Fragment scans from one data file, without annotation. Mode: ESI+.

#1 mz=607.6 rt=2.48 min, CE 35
608.0 100
598.4 13
591.2 13
590.4 37
589.5 67
583.0 19
565.0 19
563.7 15
551.2 16
406.2 11
370.1 13
369.0 99
367.9 59
366.7 18
352.3 13
351.3 55
350.3 28
349.3 12

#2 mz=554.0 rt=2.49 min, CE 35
554.0 60
545.2 17
537.5 20
536.4 68
535.4 100
527.2 16
525.3 13
512.4 22
511.2 20
509.3 18
498.2 16
483.2 14
480.9 12
328.3 17
327.4 21
313.3 24
309.7 20
299.9 12

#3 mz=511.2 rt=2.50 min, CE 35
510.8 4
493.4 3
492.4 4
446.9 1
327.4 3
317.8 3
317.1 5
310.3 4
300.8 1
299.8 100
298.9 8
297.3 1
283.1 1
282.2 77
280.3 2

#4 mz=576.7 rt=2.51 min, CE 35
574.5 13
561.2 8
560.0 24
559.1 20
558.1 14
533.3 7
456.9 6
366.9 100
366.2 13
352.7 14
351.5 6
349.3 54
338.0 13
334.4 10
331.2 6
320.3 5
312.9 7
295.3 13

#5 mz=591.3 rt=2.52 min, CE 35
591.1 20
576.3 8
575.4 10
573.4 19
572.7 31
546.9 12
367.9 10
366.9 21
352.9 100
351.8 57
350.9 21
349.3 19
336.3 13
335.3 73
334.2 79
333.3 14
307.9 8
279.4 12

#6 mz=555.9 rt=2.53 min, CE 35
556.2 85
538.4 74
537.4 100
536.5 19
535.8 20
517.2 19
500.1 23
499.5 29
485.1 15
482.3 15
465.9 20
443.2 19
352.3 15
344.8 17
328.3 21
318.1 16
300.3 21
298.2 16

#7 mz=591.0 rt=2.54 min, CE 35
591.0 26
578.2 8
575.2 29
573.8 41
572.5 35
369.1 8
367.9 12
366.8 33
352.9 100
351.8 73
350.8 33
349.2 15
348.2 9
336.3 7
335.3 47
334.3 97
333.2 14
309.4 8

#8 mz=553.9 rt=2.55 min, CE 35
553.9 100
550.4 16
545.5 17
537.4 18
536.3 84
535.6 85
534.9 32
528.2 18
526.1 13
511.2 21
510.0 40
499.6 14
484.9 18
351.4 15
314.2 15
313.2 23
311.3 16
310.5 32

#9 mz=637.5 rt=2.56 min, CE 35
581.3 9
525.2 100
469.3 2

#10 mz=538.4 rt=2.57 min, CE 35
520.3 3
327.9 57
327.0 49
326.1 4
325.0 5
317.8 3
310.3 100
309.2 13
308.3 4
300.9 9
299.9 59
299.3 12
298.1 4
283.1 8
282.2 68
281.4 7
280.2 9
256.3 9

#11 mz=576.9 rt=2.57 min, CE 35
577.3 5
576.6 9
574.4 4
560.3 5
559.3 100
558.2 7
533.2 3
447.2 4
366.9 45
366.0 7
353.1 5
349.3 20
338.1 4
335.3 3
334.3 3
312.9 6
295.3 6
277.1 6

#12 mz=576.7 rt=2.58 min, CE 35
574.3 1
573.7 2
560.2 3
559.3 100
515.3 2
447.3 6
366.8 13
366.1 2
365.2 2
359.1 1
349.1 5
338.1 1
334.3 2
321.2 2
312.9 2
295.2 3
277.2 5
235.2 1
